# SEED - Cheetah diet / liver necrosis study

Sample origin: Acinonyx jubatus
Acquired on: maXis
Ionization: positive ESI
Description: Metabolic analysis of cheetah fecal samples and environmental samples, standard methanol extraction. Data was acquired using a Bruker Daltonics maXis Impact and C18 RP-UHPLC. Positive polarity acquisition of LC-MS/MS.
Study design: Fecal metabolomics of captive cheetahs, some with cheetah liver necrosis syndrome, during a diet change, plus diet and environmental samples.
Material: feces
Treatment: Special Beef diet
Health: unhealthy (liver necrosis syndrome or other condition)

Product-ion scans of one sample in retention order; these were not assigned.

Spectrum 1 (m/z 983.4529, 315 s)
(357.2787, 12)  (397.2740, 81)  (398.2778, 19)  (511.2042, 18)  (517.2225, 13)  (529.2139, 40)  (547.2241, 11)  (885.4881, 100)  (886.4911, 53)  (887.4927, 24)

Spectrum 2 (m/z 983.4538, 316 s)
(357.2818, 18)  (397.2715, 100)  (398.2720, 23)  (511.2042, 11)  (517.2188, 19)  (529.2175, 19)  (547.2225, 9)  (885.4882, 60)  (886.4917, 45)  (887.4922, 18)

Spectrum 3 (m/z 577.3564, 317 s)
(89.0587, 2)  (133.0859, 5)  (164.9219, 3)  (421.1841, 2)  (443.2676, 2)  (447.2333, 2)  (505.3378, 37)  (506.3366, 12)  (551.2014, 3)  (577.3554, 100)

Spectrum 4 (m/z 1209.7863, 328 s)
(817.4916, 4)  (818.5009, 3)  (819.5102, 100)  (820.5122, 49)  (821.5204, 22)  (822.5233, 7)  (823.5236, 2)

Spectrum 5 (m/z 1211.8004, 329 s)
(413.2641, 4)  (435.2537, 3)  (817.4951, 7)  (818.5001, 8)  (819.5056, 100)  (820.5145, 54)  (821.5180, 38)  (822.5206, 20)  (823.4638, 3)  (823.5332, 8)

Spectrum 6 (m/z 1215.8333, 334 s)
(431.2502, 5)  (805.5299, 8)  (806.5305, 4)  (823.5400, 100)  (824.5424, 52)  (825.5471, 14)  (841.5499, 24)  (842.5530, 12)  (843.5508, 4)  (1215.8320, 13)

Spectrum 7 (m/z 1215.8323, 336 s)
(805.5295, 5)  (806.5366, 2)  (823.5404, 100)  (824.5436, 54)  (825.5462, 15)  (826.5485, 3)  (841.5484, 4)  (842.5525, 3)  (1215.8333, 4)

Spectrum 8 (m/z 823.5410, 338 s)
(355.2618, 17)  (373.2726, 24)  (429.2425, 43)  (430.2478, 30)  (431.2468, 22)  (435.2517, 17)  (447.2419, 18)  (465.2549, 28)  (821.5214, 100)  (823.5336, 61)

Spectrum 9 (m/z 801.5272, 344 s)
(411.2511, 100)  (412.2545, 28)  (413.2657, 15)  (414.2662, 4)  (437.1943, 4)

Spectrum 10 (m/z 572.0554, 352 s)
(160.0389, 14)  (189.0350, 5)  (416.0058, 100)  (417.0109, 21)  (418.0046, 54)  (419.0034, 5)  (420.0097, 7)  (529.2921, 5)

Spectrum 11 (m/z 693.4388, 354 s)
(188.1040, 2)  (621.4191, 15)  (622.4195, 6)  (693.4398, 100)

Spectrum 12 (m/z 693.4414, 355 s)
(621.4211, 15)  (622.0361, 2)  (622.4270, 6)  (693.4389, 100)

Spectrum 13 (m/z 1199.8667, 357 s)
(415.2829, 100)  (416.2862, 26)  (417.2893, 4)  (433.2933, 14)  (434.2970, 4)  (807.5742, 20)  (808.5775, 11)  (809.5803, 3)

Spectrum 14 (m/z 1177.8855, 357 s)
(339.2692, 7)  (357.2798, 100)  (358.2830, 29)  (359.2860, 4)  (375.2900, 22)  (376.2933, 6)  (767.5823, 4)  (785.5928, 19)  (786.5958, 11)  (787.5995, 3)

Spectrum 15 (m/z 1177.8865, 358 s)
(339.2693, 9)  (357.2801, 100)  (358.2831, 37)  (359.2861, 5)  (375.2902, 26)  (376.2935, 7)  (767.5824, 4)  (785.5930, 21)  (786.5966, 11)  (787.5999, 3)

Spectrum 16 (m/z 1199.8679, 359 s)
(413.2675, 8)  (414.2713, 2)  (415.2829, 100)  (416.2862, 26)  (417.2895, 4)  (433.2935, 14)  (434.2970, 3)  (807.5750, 19)  (808.5781, 10)  (809.5809, 3)

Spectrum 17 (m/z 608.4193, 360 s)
(357.2799, 100)  (358.2828, 25)  (413.2368, 6)  (429.2335, 13)  (431.2484, 28)  (432.2508, 7)  (447.2424, 17)  (449.2578, 32)  (450.2622, 10)  (467.2701, 14)

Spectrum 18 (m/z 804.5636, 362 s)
(357.2795, 32)  (358.2827, 10)  (411.2659, 4)  (413.2671, 100)  (414.2709, 26)  (415.2823, 82)  (416.2859, 15)  (433.2940, 12)  (608.4184, 5)  (608.9232, 3)

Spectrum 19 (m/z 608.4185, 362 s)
(357.2795, 100)  (358.2823, 29)  (410.2590, 12)  (429.2326, 29)  (431.2460, 25)  (447.2420, 36)  (448.2451, 9)  (449.2576, 26)  (450.2619, 9)  (467.2670, 8)

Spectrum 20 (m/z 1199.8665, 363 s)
(413.2666, 46)  (414.2700, 13)  (415.2823, 100)  (416.2864, 23)  (417.2884, 4)  (433.2934, 15)  (434.2961, 4)  (807.5743, 15)  (808.5772, 8)  (809.5801, 2)

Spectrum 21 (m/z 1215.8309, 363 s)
(435.2451, 13)  (447.2454, 11)  (819.5127, 13)  (820.5029, 13)  (821.5233, 97)  (822.5289, 54)  (823.5372, 100)  (824.5396, 55)  (825.5476, 17)  (827.5330, 11)

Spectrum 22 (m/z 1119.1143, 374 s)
(161.0600, 8)  (403.0114, 100)  (404.0143, 19)  (405.0082, 65)  (406.0125, 10)  (407.0070, 10)  (460.0319, 24)  (462.0292, 14)  (559.0619, 22)  (561.0581, 11)

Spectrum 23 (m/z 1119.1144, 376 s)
(161.0597, 12)  (403.0109, 100)  (404.0143, 22)  (405.0085, 70)  (406.0130, 9)  (407.0067, 10)  (460.0330, 22)  (462.0299, 13)  (559.0594, 17)  (561.0612, 10)

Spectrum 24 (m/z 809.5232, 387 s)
(131.0697, 5)  (337.1028, 7)  (737.5210, 4)  (809.5231, 100)

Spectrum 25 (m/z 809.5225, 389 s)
(131.0668, 3)  (737.5106, 7)  (809.5231, 100)

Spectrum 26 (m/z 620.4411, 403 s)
(331.9550, 9)  (393.9704, 22)  (413.9763, 12)  (415.9724, 15)  (455.9874, 18)  (475.9926, 19)  (477.9887, 34)  (540.0042, 100)  (541.0046, 12)  (558.0148, 27)

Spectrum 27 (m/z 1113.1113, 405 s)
(400.0102, 100)  (401.0134, 20)  (402.0075, 62)  (403.0103, 11)  (404.0052, 9)  (457.0323, 10)  (459.0284, 6)  (556.0598, 9)  (557.0634, 2)  (558.0574, 6)

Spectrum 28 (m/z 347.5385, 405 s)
(132.0444, 14)  (158.0593, 55)  (160.0396, 43)  (172.9549, 29)  (174.9539, 16)  (194.9563, 100)  (196.9537, 56)  (198.9487, 13)  (228.9901, 12)  (341.0608, 10)

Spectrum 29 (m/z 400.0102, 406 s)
(103.0539, 4)  (130.0653, 6)  (132.0439, 20)  (160.0389, 100)  (161.0413, 9)  (172.9558, 4)  (283.2623, 4)  (307.0476, 3)  (372.0154, 5)  (400.0097, 36)

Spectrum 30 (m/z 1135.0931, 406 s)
(578.0411, 100)  (579.0452, 25)  (580.0399, 61)  (581.0424, 10)  (582.0397, 10)  (584.0374, 4)  (585.0367, 12)  (585.5391, 4)  (586.0369, 8)  (596.0499, 3)

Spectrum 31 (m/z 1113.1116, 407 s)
(400.0104, 100)  (401.0140, 19)  (402.0074, 62)  (403.0099, 12)  (404.0059, 9)  (457.0313, 9)  (459.0295, 5)  (556.0596, 8)  (557.0626, 2)  (558.0574, 4)

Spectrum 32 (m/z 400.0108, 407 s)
(103.0523, 4)  (132.0437, 18)  (160.0386, 100)  (161.0432, 13)  (199.0735, 3)  (283.2657, 4)  (307.0480, 4)  (369.0063, 3)  (372.0159, 6)  (400.0090, 47)

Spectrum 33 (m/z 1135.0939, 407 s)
(578.0427, 100)  (579.0453, 23)  (580.0408, 57)  (581.0434, 18)  (582.0377, 11)  (584.0403, 4)  (585.0366, 7)  (585.5403, 3)  (586.0374, 4)

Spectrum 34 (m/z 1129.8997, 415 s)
(149.1330, 5)  (177.1636, 3)  (195.1388, 3)  (245.2268, 3)  (263.2019, 3)  (323.2728, 5)  (341.2843, 12)  (342.2874, 3)  (359.2952, 100)  (360.2987, 28)

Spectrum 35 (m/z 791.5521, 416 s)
(359.2999, 4)  (397.2441, 9)  (415.2535, 49)  (416.2556, 8)  (433.2645, 48)  (434.2638, 18)  (451.2752, 100)  (452.2802, 32)  (453.2827, 8)  (791.5520, 48)

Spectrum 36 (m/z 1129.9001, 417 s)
(163.1477, 3)  (177.1634, 3)  (195.1390, 4)  (249.1869, 4)  (323.2758, 7)  (341.2849, 13)  (342.2911, 3)  (359.2951, 100)  (360.2997, 27)  (361.2967, 4)

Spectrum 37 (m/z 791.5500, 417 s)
(397.2516, 4)  (398.2388, 5)  (415.2536, 46)  (416.2541, 15)  (433.2610, 67)  (434.2676, 14)  (435.2765, 4)  (451.2773, 100)  (452.2776, 29)  (791.5495, 60)

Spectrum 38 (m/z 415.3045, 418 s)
(133.1014, 7)  (147.1141, 7)  (161.1322, 8)  (163.1487, 6)  (235.1666, 7)  (243.2107, 7)  (303.2362, 10)  (399.3288, 11)  (400.3288, 6)  (415.3032, 100)

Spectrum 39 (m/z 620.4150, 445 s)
(331.9537, 13)  (393.9700, 19)  (413.9781, 12)  (415.9726, 15)  (455.9872, 21)  (475.9938, 20)  (477.9900, 38)  (540.0071, 100)  (541.0087, 13)  (558.0166, 37)

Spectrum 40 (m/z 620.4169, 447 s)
(331.9557, 10)  (393.9716, 22)  (413.9771, 11)  (415.9720, 15)  (455.9867, 17)  (475.9956, 18)  (477.9895, 32)  (540.0063, 100)  (541.0073, 10)  (558.0172, 26)

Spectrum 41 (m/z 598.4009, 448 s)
(103.0390, 100)  (117.0903, 34)  (133.0863, 33)  (147.0623, 25)

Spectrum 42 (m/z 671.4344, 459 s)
(89.0593, 6)  (103.0399, 14)  (105.0450, 5)  (133.0895, 6)  (147.0697, 5)  (177.1141, 5)  (235.1194, 8)  (642.4314, 7)  (642.9472, 6)  (671.4294, 100)

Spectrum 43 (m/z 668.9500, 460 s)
(103.0388, 100)  (147.0653, 31)  (158.0749, 60)  (235.1147, 61)  (311.2987, 49)  (622.0179, 37)  (665.4553, 36)  (667.4216, 30)

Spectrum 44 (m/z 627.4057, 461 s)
(103.0383, 34)  (147.0659, 7)  (205.1114, 5)  (477.9993, 6)  (542.0045, 9)  (623.0172, 5)  (623.9801, 9)  (624.0339, 93)  (625.0319, 6)  (627.4029, 100)

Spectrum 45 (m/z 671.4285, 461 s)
(103.0374, 11)  (131.0713, 5)  (158.0748, 7)  (236.1208, 5)  (642.4205, 5)  (669.4241, 5)  (671.4273, 100)

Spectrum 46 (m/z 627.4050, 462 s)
(103.0394, 23)  (117.0936, 4)  (283.2626, 4)  (542.0079, 8)  (560.0281, 5)  (598.4045, 6)  (624.0352, 78)  (625.0389, 18)  (627.4022, 100)

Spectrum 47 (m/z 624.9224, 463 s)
(393.9721, 2)  (455.9875, 2)  (475.9928, 2)  (477.9909, 4)  (540.0070, 10)  (558.0190, 4)  (622.0290, 100)  (623.0327, 17)

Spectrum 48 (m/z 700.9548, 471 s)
(103.0386, 28)  (131.0711, 14)  (158.0740, 13)  (235.1167, 9)  (700.9472, 100)

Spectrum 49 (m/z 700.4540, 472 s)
(89.0595, 5)  (103.0391, 15)  (147.0646, 5)  (158.0771, 6)  (235.1166, 5)  (644.0081, 10)  (671.4349, 4)  (700.4480, 100)

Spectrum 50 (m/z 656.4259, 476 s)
(103.0382, 16)  (147.0654, 9)  (627.4254, 10)  (656.4203, 100)

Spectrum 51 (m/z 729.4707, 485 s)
(103.0394, 17)  (131.0675, 5)  (158.0725, 10)  (729.4684, 100)

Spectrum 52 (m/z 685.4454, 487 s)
(103.0390, 30)  (147.0667, 6)  (353.2789, 5)  (685.4418, 100)

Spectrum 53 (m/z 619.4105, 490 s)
(331.9550, 13)  (393.9719, 21)  (413.9769, 13)  (415.9733, 13)  (455.9875, 16)  (475.9953, 17)  (477.9909, 34)  (540.0072, 100)  (558.0173, 30)  (619.4034, 9)

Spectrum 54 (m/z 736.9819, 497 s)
(103.0395, 23)  (133.0862, 9)  (147.0669, 7)  (165.0817, 6)  (191.0933, 7)  (736.9797, 100)

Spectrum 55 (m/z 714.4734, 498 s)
(89.0605, 5)  (103.0387, 26)  (117.0900, 7)  (146.0941, 4)  (519.2487, 7)  (714.4637, 100)

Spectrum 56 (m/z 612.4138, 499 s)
(140.0677, 6)  (162.9095, 7)  (283.2648, 13)  (475.1603, 5)  (610.5643, 7)  (612.4136, 100)

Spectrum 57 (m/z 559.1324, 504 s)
(223.0645, 15)  (285.0103, 6)  (287.0089, 4)  (301.0628, 5)  (311.2929, 4)  (355.0743, 5)  (356.0716, 6)  (357.0691, 14)  (358.0681, 5)  (559.1313, 100)

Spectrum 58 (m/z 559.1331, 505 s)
(223.0639, 13)  (224.0650, 6)  (227.0400, 8)  (285.0098, 7)  (287.0108, 5)  (299.0660, 6)  (301.0627, 7)  (355.0727, 6)  (357.0697, 11)  (559.1320, 100)

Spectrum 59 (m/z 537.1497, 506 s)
(223.0645, 51)  (225.0454, 23)  (266.9982, 39)  (281.0511, 23)  (285.0111, 60)  (299.0622, 31)  (300.0634, 17)  (355.0686, 100)  (356.0723, 27)  (357.0650, 25)

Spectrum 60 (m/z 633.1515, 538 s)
(223.0644, 11)  (225.0558, 6)  (299.0689, 6)  (301.0608, 6)  (355.0710, 8)  (356.0721, 10)  (357.0676, 17)  (358.0701, 4)  (373.1010, 5)  (633.1505, 100)

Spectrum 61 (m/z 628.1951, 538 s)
(223.0639, 47)  (225.0441, 15)  (267.0007, 13)  (281.0528, 18)  (285.0113, 26)  (299.0631, 36)  (355.0713, 100)  (356.0723, 31)  (359.0289, 16)  (371.1017, 18)

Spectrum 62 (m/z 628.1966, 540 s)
(223.0648, 54)  (225.0432, 24)  (281.0537, 20)  (285.0102, 35)  (299.0629, 41)  (355.0706, 100)  (356.0721, 44)  (357.0702, 20)  (359.0291, 22)  (371.1023, 18)

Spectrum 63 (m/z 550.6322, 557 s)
(298.3459, 2)  (550.6298, 100)

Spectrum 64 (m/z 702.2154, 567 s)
(223.0649, 45)  (281.0526, 31)  (285.0122, 27)  (299.0636, 44)  (341.0203, 24)  (355.0710, 100)  (356.0692, 30)  (359.0289, 35)  (371.1018, 34)  (429.0865, 23)

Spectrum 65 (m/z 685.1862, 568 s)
(223.0647, 65)  (285.0113, 59)  (299.0630, 21)  (341.0205, 40)  (355.0698, 100)  (356.0707, 36)  (357.0659, 22)  (359.0295, 77)  (371.0997, 38)  (429.0903, 46)

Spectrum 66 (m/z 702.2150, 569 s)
(223.0644, 38)  (225.0475, 17)  (285.0119, 32)  (299.0634, 37)  (355.0710, 100)  (356.0725, 36)  (359.0300, 33)  (371.1007, 23)  (429.0909, 30)  (430.0911, 15)

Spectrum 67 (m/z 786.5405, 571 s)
(284.8145, 18)  (784.9479, 5)  (786.5428, 100)

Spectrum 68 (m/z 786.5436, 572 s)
(284.8146, 12)  (786.5376, 100)

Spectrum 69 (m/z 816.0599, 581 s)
(146.0911, 7)  (176.1357, 6)  (284.8165, 7)  (661.4789, 6)  (816.0607, 100)

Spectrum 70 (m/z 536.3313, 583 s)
(253.0449, 54)  (282.2802, 100)  (283.2816, 16)  (299.3051, 18)  (309.1048, 58)  (310.1085, 13)  (365.1693, 70)  (366.1742, 23)  (421.2305, 18)  (499.2737, 14)

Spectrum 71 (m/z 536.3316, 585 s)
(253.0440, 37)  (281.2923, 10)  (282.2797, 100)  (283.2875, 16)  (299.3078, 16)  (309.1074, 22)  (355.0689, 20)  (365.1695, 29)  (408.7890, 10)  (499.2788, 16)

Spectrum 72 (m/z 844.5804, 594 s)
(317.9655, 5)  (338.1086, 5)  (844.5788, 100)

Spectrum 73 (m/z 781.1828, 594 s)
(149.0451, 7)  (223.0647, 10)  (301.0601, 9)  (355.0710, 27)  (356.0708, 19)  (357.0704, 24)  (359.0334, 8)  (373.1001, 9)  (431.0879, 10)  (781.1893, 100)

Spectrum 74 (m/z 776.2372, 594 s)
(223.0639, 36)  (281.0522, 25)  (285.0117, 20)  (299.0624, 49)  (355.0711, 100)  (356.0718, 41)  (357.0693, 25)  (359.0283, 32)  (371.1025, 34)  (429.0894, 24)

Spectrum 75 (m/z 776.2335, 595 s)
(223.0649, 36)  (281.0527, 20)  (285.0109, 20)  (299.0632, 47)  (341.0214, 22)  (355.0710, 100)  (356.0724, 42)  (359.0282, 36)  (371.1020, 37)  (429.0897, 27)

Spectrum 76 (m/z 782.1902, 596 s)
(223.0634, 6)  (301.0627, 4)  (355.0721, 9)  (356.0722, 9)  (357.0667, 15)  (358.0706, 6)  (359.0291, 5)  (361.0263, 6)  (372.1026, 4)  (782.1897, 100)

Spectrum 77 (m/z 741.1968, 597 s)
(149.0450, 42)  (167.0554, 33)  (221.0855, 29)  (225.0434, 32)  (239.0952, 38)  (281.0522, 50)  (299.0618, 100)  (341.0214, 31)  (359.0310, 59)  (415.0356, 30)

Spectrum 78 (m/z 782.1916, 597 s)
(223.0646, 7)  (285.0085, 5)  (286.0070, 6)  (299.0652, 6)  (355.0711, 13)  (356.0726, 14)  (357.0689, 17)  (358.0698, 8)  (374.0960, 5)  (782.1884, 100)

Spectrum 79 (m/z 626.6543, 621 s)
(190.9033, 9)  (355.0666, 7)  (478.9989, 7)  (540.0044, 7)  (541.0144, 16)  (542.0197, 7)  (622.0331, 6)  (623.0319, 100)  (624.0326, 93)  (625.0380, 10)

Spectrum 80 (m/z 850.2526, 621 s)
(223.0643, 23)  (281.0529, 12)  (299.0628, 31)  (341.0161, 12)  (355.0718, 100)  (356.0708, 34)  (357.0700, 17)  (359.0294, 19)  (371.0999, 33)  (429.0910, 25)

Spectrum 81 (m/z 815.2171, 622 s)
(221.0849, 34)  (239.0946, 40)  (281.0516, 29)  (285.0078, 26)  (299.0632, 40)  (355.0706, 100)  (356.0729, 41)  (357.0681, 30)  (359.0306, 22)  (415.0360, 26)

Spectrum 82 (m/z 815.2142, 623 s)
(149.0456, 21)  (221.0868, 19)  (239.0952, 35)  (281.0547, 25)  (285.0102, 16)  (299.0626, 55)  (355.0704, 100)  (356.0700, 35)  (357.0674, 19)  (359.0286, 20)

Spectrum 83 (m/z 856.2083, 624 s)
(299.0634, 21)  (301.0577, 23)  (355.0697, 54)  (356.0705, 54)  (357.0681, 59)  (358.0679, 22)  (359.0320, 18)  (372.1026, 18)  (431.0892, 23)  (856.2095, 100)

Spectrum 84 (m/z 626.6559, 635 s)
(476.9930, 4)  (478.9920, 4)  (540.0029, 5)  (541.0032, 11)  (542.0083, 6)  (622.0298, 5)  (622.9689, 5)  (623.0338, 100)  (624.0354, 65)  (625.0352, 9)

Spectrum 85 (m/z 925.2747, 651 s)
(223.0627, 19)  (281.0515, 17)  (299.0621, 19)  (355.0710, 100)  (356.0721, 31)  (357.0686, 24)  (359.0293, 28)  (371.1016, 47)  (429.0904, 46)  (445.1218, 20)

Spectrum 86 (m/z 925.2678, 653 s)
(299.0647, 24)  (341.0197, 22)  (355.0709, 100)  (356.0699, 37)  (357.0690, 22)  (359.0320, 32)  (371.1020, 47)  (429.0891, 31)  (445.1173, 22)  (922.0136, 23)

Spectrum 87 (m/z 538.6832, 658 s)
(281.2969, 21)  (282.2810, 100)  (283.2798, 14)  (299.3051, 30)  (318.7939, 37)  (336.8037, 25)  (363.7888, 14)  (381.7997, 24)  (408.7911, 19)  (426.8062, 16)

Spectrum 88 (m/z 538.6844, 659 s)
(281.2953, 17)  (282.2806, 100)  (283.2824, 9)  (299.3092, 31)  (318.7930, 22)  (336.8028, 12)  (355.0691, 14)  (363.7913, 12)  (381.8050, 15)  (408.7915, 10)

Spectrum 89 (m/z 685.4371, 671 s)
(553.3287, 1)  (685.4376, 100)

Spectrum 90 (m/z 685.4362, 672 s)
(190.9034, 1)  (685.4362, 100)

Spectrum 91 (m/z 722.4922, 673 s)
(495.2679, 53)  (496.2655, 15)  (551.3289, 62)  (552.3333, 20)  (607.3895, 56)  (608.3939, 21)  (663.4544, 40)  (664.4592, 19)  (685.4362, 100)  (686.4409, 28)

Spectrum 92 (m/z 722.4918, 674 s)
(495.2676, 53)  (496.2676, 11)  (551.3290, 53)  (552.3362, 20)  (607.3928, 50)  (608.3978, 19)  (663.4521, 30)  (664.4608, 17)  (685.4358, 100)  (686.4398, 32)

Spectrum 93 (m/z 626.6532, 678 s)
(190.9007, 9)  (299.0648, 7)  (477.9980, 9)  (479.0012, 10)  (540.0117, 9)  (541.0079, 17)  (623.0352, 100)  (623.3825, 7)  (624.0356, 83)  (625.0373, 11)

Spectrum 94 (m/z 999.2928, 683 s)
(223.0643, 19)  (355.0691, 100)  (356.0731, 48)  (357.0727, 27)  (359.0296, 39)  (371.1023, 70)  (372.1047, 21)  (373.0990, 18)  (429.0878, 41)  (445.1212, 27)

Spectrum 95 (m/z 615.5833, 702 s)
(559.5165, 8)  (615.5809, 100)
